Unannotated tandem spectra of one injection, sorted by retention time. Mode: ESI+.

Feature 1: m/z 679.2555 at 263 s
Peak: 677.368 / 3.8
Peak: 575.157 / 3.1
Peak: 568.972 / 3.2
Peak: 366.139 / 20.3
Peak: 365.191 / 5.8
Peak: 365.137 / 100.0
Peak: 363.224 / 3.2
Peak: 351.229 / 3.6
Peak: 351.178 / 4.6
Peak: 338.104 / 16.9
Peak: 337.103 / 65.6
Peak: 285.104 / 3.5
Peak: 207.105 / 3.6
Peak: 169.097 / 3.7
Peak: 167.079 / 3.7
Peak: 162.032 / 4.0
Peak: 161.092 / 3.3
Peak: 107.053 / 3.7

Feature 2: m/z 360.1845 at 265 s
Peak: 344.153 / 4.4
Peak: 343.168 / 4.6
Peak: 342.245 / 4.2
Peak: 285.143 / 7.8
Peak: 283.174 / 4.0
Peak: 267.060 / 3.8
Peak: 251.007 / 5.0
Peak: 227.130 / 12.4
Peak: 207.047 / 4.2
Peak: 193.169 / 3.8
Peak: 183.026 / 4.7
Peak: 165.103 / 5.1
Peak: 164.049 / 4.2
Peak: 163.076 / 100.0
Peak: 153.074 / 6.2
Peak: 151.077 / 6.2
Peak: 137.140 / 5.5
Peak: 105.037 / 12.5

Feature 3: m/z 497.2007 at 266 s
Peak: 497.194 / 77.6
Peak: 495.303 / 12.8
Peak: 495.175 / 10.3
Peak: 450.282 / 10.4
Peak: 377.152 / 10.9
Peak: 337.110 / 15.0
Peak: 337.052 / 10.1
Peak: 307.157 / 13.6
Peak: 291.159 / 14.4
Peak: 277.143 / 11.0
Peak: 268.155 / 10.4
Peak: 262.118 / 12.7
Peak: 261.109 / 100.0
Peak: 233.062 / 16.5
Peak: 229.086 / 9.8
Peak: 195.137 / 15.1
Peak: 181.065 / 10.3
Peak: 175.106 / 10.6

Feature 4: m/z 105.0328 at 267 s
Peak: 105.035 / 100.0
Peak: 74.968 / 9.4

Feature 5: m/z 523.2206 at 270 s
Peak: 521.268 / 50.0
Peak: 520.339 / 60.9
Peak: 520.315 / 41.4
Peak: 463.194 / 100.0
Peak: 353.171 / 40.6
Peak: 346.170 / 41.4
Peak: 337.174 / 42.2
Peak: 337.112 / 63.3
Peak: 309.171 / 42.2
Peak: 295.084 / 43.0
Peak: 287.087 / 48.4
Peak: 272.921 / 50.8
Peak: 263.121 / 52.3
Peak: 239.121 / 51.6
Peak: 190.050 / 50.0
Peak: 133.110 / 54.7
Peak: 125.090 / 43.0
Peak: 117.069 / 67.2

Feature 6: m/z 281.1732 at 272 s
Peak: 281.172 / 100.0
Peak: 279.229 / 13.8
Peak: 263.212 / 14.6
Peak: 263.166 / 36.3
Peak: 257.077 / 14.1
Peak: 239.105 / 15.3
Peak: 226.097 / 12.4
Peak: 223.213 / 15.3
Peak: 223.067 / 16.5
Peak: 211.074 / 22.9
Peak: 211.031 / 15.3
Peak: 207.082 / 13.1
Peak: 151.147 / 12.4
Peak: 139.113 / 12.6
Peak: 137.039 / 16.7
Peak: 111.122 / 11.9
Peak: 107.089 / 11.9
Peak: 97.096 / 12.9

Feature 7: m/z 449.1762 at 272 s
Peak: 449.179 / 100.0
Peak: 447.272 / 5.1
Peak: 447.226 / 10.5
Peak: 447.140 / 3.2
Peak: 429.250 / 3.6
Peak: 429.215 / 4.1
Peak: 429.100 / 3.1
Peak: 411.241 / 4.3
Peak: 398.114 / 3.1
Peak: 393.089 / 3.3
Peak: 333.086 / 5.9
Peak: 307.096 / 3.0
Peak: 276.198 / 4.3
Peak: 259.127 / 3.3
Peak: 239.073 / 3.1
Peak: 233.085 / 3.2
Peak: 197.963 / 3.2
Peak: 197.047 / 3.5

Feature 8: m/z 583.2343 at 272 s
Peak: 583.237 / 100.0
Peak: 581.244 / 8.5
Peak: 580.361 / 7.9
Peak: 567.291 / 8.9
Peak: 525.230 / 7.6
Peak: 524.222 / 12.5
Peak: 523.230 / 28.9
Peak: 523.189 / 7.9
Peak: 463.196 / 16.3
Peak: 445.294 / 7.4
Peak: 403.166 / 14.7
Peak: 395.209 / 7.6
Peak: 343.174 / 8.6
Peak: 343.142 / 12.2
Peak: 323.180 / 7.3
Peak: 268.163 / 8.3
Peak: 219.125 / 8.9
Peak: 201.128 / 13.1

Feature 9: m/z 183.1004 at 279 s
Peak: 177.988 / 71.3
Peak: 167.107 / 65.5
Peak: 165.096 / 100.0
Peak: 165.081 / 79.3
Peak: 139.112 / 80.5
Peak: 123.120 / 59.8
Peak: 123.047 / 67.8
Peak: 107.088 / 93.1
Peak: 97.064 / 19.5
Peak: 92.897 / 70.1

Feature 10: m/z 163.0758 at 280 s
Peak: 163.078 / 100.0
Peak: 157.156 / 1.5
Peak: 152.827 / 1.3
Peak: 135.041 / 5.0
Peak: 111.118 / 5.9
Peak: 105.036 / 10.6

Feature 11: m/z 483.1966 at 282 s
Peak: 481.301 / 27.1
Peak: 467.292 / 27.3
Peak: 443.154 / 16.9
Peak: 403.271 / 18.6
Peak: 399.224 / 15.5
Peak: 389.235 / 15.8
Peak: 383.179 / 17.4
Peak: 366.145 / 16.5
Peak: 337.115 / 19.1
Peak: 299.185 / 16.2
Peak: 273.142 / 15.3
Peak: 273.021 / 16.7
Peak: 262.120 / 15.3
Peak: 261.110 / 100.0
Peak: 227.064 / 14.4
Peak: 219.172 / 15.3
Peak: 165.071 / 14.4
Peak: 155.107 / 16.7

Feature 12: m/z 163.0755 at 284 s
Peak: 163.073 / 100.0
Peak: 106.041 / 3.4
Peak: 105.032 / 45.0

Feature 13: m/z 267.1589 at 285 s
Peak: 251.185 / 46.8
Peak: 250.145 / 25.5
Peak: 249.148 / 100.0
Peak: 247.192 / 36.2
Peak: 233.176 / 29.8
Peak: 231.090 / 42.5
Peak: 218.994 / 47.5
Peak: 209.137 / 26.2
Peak: 207.182 / 20.6
Peak: 196.118 / 27.7
Peak: 194.915 / 14.9
Peak: 161.129 / 41.8
Peak: 153.085 / 27.7
Peak: 109.108 / 50.4

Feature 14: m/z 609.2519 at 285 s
Peak: 609.243 / 100.0
Peak: 606.325 / 8.3
Peak: 593.307 / 8.2
Peak: 549.245 / 18.4
Peak: 489.224 / 15.9
Peak: 446.244 / 12.2
Peak: 429.199 / 12.0
Peak: 379.157 / 8.2
Peak: 365.138 / 28.0
Peak: 365.062 / 10.4
Peak: 337.104 / 25.0
Peak: 325.145 / 9.1
Peak: 309.102 / 8.6
Peak: 279.194 / 11.2
Peak: 265.145 / 8.4
Peak: 227.143 / 13.5
Peak: 167.085 / 8.3
Peak: 93.071 / 7.9

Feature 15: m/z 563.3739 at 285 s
Peak: 563.369 / 100.0
Peak: 561.317 / 38.7
Peak: 561.275 / 11.2
Peak: 415.245 / 18.0
Peak: 353.108 / 11.2
Peak: 337.102 / 32.4
Peak: 325.239 / 12.6
Peak: 321.065 / 13.5
Peak: 301.107 / 12.4
Peak: 287.154 / 11.4
Peak: 261.112 / 20.3
Peak: 244.107 / 15.2
Peak: 227.127 / 30.1
Peak: 213.113 / 12.3
Peak: 189.115 / 16.5
Peak: 189.056 / 11.0
Peak: 133.091 / 14.5
Peak: 99.046 / 16.5

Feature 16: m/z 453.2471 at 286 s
Peak: 453.249 / 100.0
Peak: 451.242 / 30.5
Peak: 436.279 / 12.5
Peak: 435.292 / 10.5
Peak: 277.196 / 10.5
Peak: 269.131 / 10.9
Peak: 264.254 / 13.5
Peak: 261.027 / 10.2
Peak: 253.176 / 10.2
Peak: 237.118 / 12.1
Peak: 235.086 / 15.4
Peak: 228.132 / 10.2
Peak: 227.048 / 15.2
Peak: 195.072 / 10.2
Peak: 190.121 / 10.4
Peak: 175.069 / 13.7
Peak: 163.068 / 14.5
Peak: 99.040 / 11.1

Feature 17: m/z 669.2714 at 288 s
Peak: 669.274 / 100.0
Peak: 610.259 / 5.5
Peak: 609.251 / 17.6
Peak: 609.166 / 6.3
Peak: 550.238 / 7.4
Peak: 549.228 / 7.9
Peak: 429.203 / 5.6
Peak: 429.162 / 6.7
Peak: 407.211 / 6.5
Peak: 365.137 / 13.4
Peak: 353.111 / 5.6
Peak: 348.679 / 6.4
Peak: 337.087 / 5.8
Peak: 228.145 / 6.0
Peak: 195.117 / 6.0
Peak: 191.089 / 5.6
Peak: 181.092 / 5.9
Peak: 155.080 / 5.7

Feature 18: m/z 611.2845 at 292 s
Peak: 609.319 / 11.9
Peak: 609.262 / 9.8
Peak: 609.219 / 8.3
Peak: 609.158 / 8.0
Peak: 550.241 / 6.0
Peak: 549.238 / 18.0
Peak: 476.172 / 6.1
Peak: 399.191 / 6.4
Peak: 366.147 / 23.4
Peak: 365.137 / 100.0
Peak: 364.195 / 6.8
Peak: 363.212 / 6.8
Peak: 309.125 / 7.2
Peak: 269.108 / 13.2
Peak: 117.059 / 6.1
Peak: 105.072 / 6.5
Peak: 97.055 / 6.9
Peak: 79.057 / 10.0

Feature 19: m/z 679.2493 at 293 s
Peak: 677.422 / 2.5
Peak: 677.384 / 2.9
Peak: 463.209 / 2.5
Peak: 415.196 / 2.7
Peak: 379.187 / 3.7
Peak: 367.150 / 4.1
Peak: 366.138 / 15.8
Peak: 365.135 / 100.0
Peak: 365.058 / 2.5
Peak: 365.018 / 2.5
Peak: 363.208 / 2.7
Peak: 351.178 / 3.1
Peak: 339.096 / 4.5
Peak: 338.107 / 11.4
Peak: 337.104 / 50.0
Peak: 301.094 / 3.3
Peak: 150.857 / 2.5
Peak: 101.065 / 2.8

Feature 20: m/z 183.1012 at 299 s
Peak: 165.072 / 14.7
Peak: 159.973 / 57.3
Peak: 147.079 / 85.4
Peak: 140.913 / 82.7
Peak: 138.075 / 66.7
Peak: 131.982 / 52.0
Peak: 125.060 / 65.4
Peak: 101.053 / 100.0
Peak: 97.064 / 77.4

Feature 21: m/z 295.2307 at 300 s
Peak: 293.209 / 31.4
Peak: 279.222 / 57.8
Peak: 278.233 / 42.3
Peak: 277.220 / 100.0
Peak: 277.186 / 29.1
Peak: 235.175 / 50.2
Peak: 233.205 / 28.2
Peak: 209.148 / 30.1
Peak: 183.122 / 34.7
Peak: 169.087 / 30.1
Peak: 167.108 / 30.5
Peak: 149.128 / 29.1
Peak: 135.124 / 29.6
Peak: 124.124 / 33.8
Peak: 111.045 / 28.6
Peak: 107.080 / 34.3
Peak: 97.067 / 31.0
Peak: 95.090 / 40.4

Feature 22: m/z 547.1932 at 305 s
Peak: 397.170 / 4.6
Peak: 359.216 / 5.3
Peak: 353.212 / 5.5
Peak: 339.059 / 6.1
Peak: 338.105 / 18.1
Peak: 337.103 / 100.0
Peak: 335.204 / 4.1
Peak: 289.163 / 3.9
Peak: 267.126 / 4.6
Peak: 263.127 / 4.4
Peak: 234.080 / 8.8
Peak: 233.079 / 10.1
Peak: 189.114 / 5.8
Peak: 171.101 / 4.4
Peak: 125.131 / 4.0
Peak: 125.079 / 4.0
Peak: 123.077 / 4.9
Peak: 97.105 / 4.9

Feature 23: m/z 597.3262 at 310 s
Peak: 597.334 / 100.0
Peak: 595.357 / 16.2
Peak: 595.280 / 7.9
Peak: 543.312 / 6.0
Peak: 537.222 / 4.8
Peak: 519.326 / 5.6
Peak: 437.217 / 8.6
Peak: 410.239 / 4.8
Peak: 409.216 / 16.1
Peak: 363.205 / 4.8
Peak: 343.163 / 5.7
Peak: 321.253 / 5.1
Peak: 285.216 / 5.8
Peak: 193.064 / 5.3
Peak: 189.115 / 10.5
Peak: 183.102 / 7.0
Peak: 178.114 / 5.2
Peak: 95.088 / 6.1

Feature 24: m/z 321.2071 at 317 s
Peak: 321.203 / 100.0
Peak: 319.302 / 33.0
Peak: 319.203 / 10.2
Peak: 319.170 / 15.6
Peak: 302.304 / 11.8
Peak: 285.212 / 8.2
Peak: 263.088 / 11.5
Peak: 259.167 / 21.7
Peak: 259.132 / 11.1
Peak: 254.113 / 7.7
Peak: 207.144 / 9.7
Peak: 201.091 / 12.9
Peak: 199.126 / 8.4
Peak: 191.086 / 7.9
Peak: 189.120 / 11.8
Peak: 171.109 / 8.2
Peak: 161.073 / 10.0
Peak: 151.054 / 9.1

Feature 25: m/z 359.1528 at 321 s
Peak: 343.884 / 5.1
Peak: 343.218 / 5.8
Peak: 343.154 / 4.2
Peak: 342.267 / 4.2
Peak: 325.224 / 5.4
Peak: 221.057 / 4.8
Peak: 215.108 / 5.0
Peak: 201.151 / 4.3
Peak: 191.146 / 4.5
Peak: 185.078 / 4.0
Peak: 180.056 / 4.1
Peak: 179.068 / 46.1
Peak: 179.025 / 9.9
Peak: 164.077 / 12.0
Peak: 163.076 / 100.0
Peak: 123.110 / 4.3
Peak: 121.034 / 3.9
Peak: 105.026 / 13.0

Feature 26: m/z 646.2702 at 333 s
Peak: 595.147 / 6.4
Peak: 363.196 / 7.4
Peak: 338.105 / 13.1
Peak: 337.102 / 100.0
Peak: 335.224 / 10.6
Peak: 333.199 / 8.5
Peak: 333.136 / 8.9
Peak: 332.121 / 7.3
Peak: 329.165 / 10.4
Peak: 316.116 / 19.8
Peak: 315.125 / 30.5
Peak: 315.055 / 13.5
Peak: 309.130 / 6.4
Peak: 305.199 / 7.7
Peak: 271.112 / 7.3
Peak: 177.126 / 9.1
Peak: 149.063 / 37.4
Peak: 109.094 / 7.2

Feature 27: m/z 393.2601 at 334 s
Peak: 393.257 / 100.0
Peak: 391.307 / 8.8
Peak: 391.195 / 6.4
Peak: 377.294 / 8.4
Peak: 373.214 / 8.8
Peak: 336.197 / 8.0
Peak: 317.196 / 6.5
Peak: 307.139 / 10.5
Peak: 287.169 / 6.8
Peak: 259.203 / 6.0
Peak: 246.144 / 6.8
Peak: 227.129 / 6.8
Peak: 225.075 / 9.6
Peak: 191.152 / 8.9
Peak: 190.117 / 9.0
Peak: 185.111 / 6.4
Peak: 151.096 / 7.8
Peak: 149.059 / 6.2

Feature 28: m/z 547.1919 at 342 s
Peak: 545.436 / 2.8
Peak: 545.369 / 14.8
Peak: 545.294 / 3.9
Peak: 375.205 / 2.7
Peak: 339.122 / 8.4
Peak: 338.099 / 15.5
Peak: 337.106 / 100.0
Peak: 337.029 / 2.8
Peak: 300.162 / 3.0
Peak: 261.047 / 2.6
Peak: 255.236 / 2.6
Peak: 235.087 / 3.0
Peak: 234.085 / 3.5
Peak: 233.080 / 17.0
Peak: 189.111 / 2.7
Peak: 150.064 / 3.7
Peak: 133.038 / 2.5
Peak: 105.037 / 3.1

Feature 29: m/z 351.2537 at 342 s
Peak: 351.258 / 100.0
Peak: 349.216 / 15.9
Peak: 333.293 / 15.3
Peak: 330.155 / 18.4
Peak: 317.208 / 16.4
Peak: 295.220 / 15.3
Peak: 278.232 / 19.3
Peak: 277.219 / 70.8
Peak: 195.949 / 21.5
Peak: 189.105 / 15.9
Peak: 161.132 / 18.4
Peak: 151.109 / 16.7
Peak: 150.051 / 19.8
Peak: 149.135 / 16.7
Peak: 123.134 / 15.9
Peak: 95.084 / 16.1
Peak: 95.048 / 17.6
Peak: 93.071 / 18.1

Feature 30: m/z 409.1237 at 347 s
Peak: 409.128 / 100.0
Peak: 407.283 / 27.0
Peak: 407.149 / 25.4
Peak: 407.079 / 29.0
Peak: 407.010 / 20.6
Peak: 393.347 / 25.4
Peak: 391.217 / 42.3
Peak: 390.215 / 18.5
Peak: 389.272 / 25.0
Peak: 308.255 / 24.2
Peak: 296.196 / 26.6
Peak: 264.228 / 17.3
Peak: 222.121 / 19.4
Peak: 193.164 / 20.2
Peak: 159.105 / 19.0
Peak: 157.109 / 20.2
Peak: 99.004 / 21.0
Peak: 97.097 / 21.4

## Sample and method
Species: Homo sapiens
Mass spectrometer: maXis
Treatment: decomposition of donor body outdoors
Material: skin swab
Extract: 80% methanol
Method: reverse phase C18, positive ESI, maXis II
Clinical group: deceased
Title: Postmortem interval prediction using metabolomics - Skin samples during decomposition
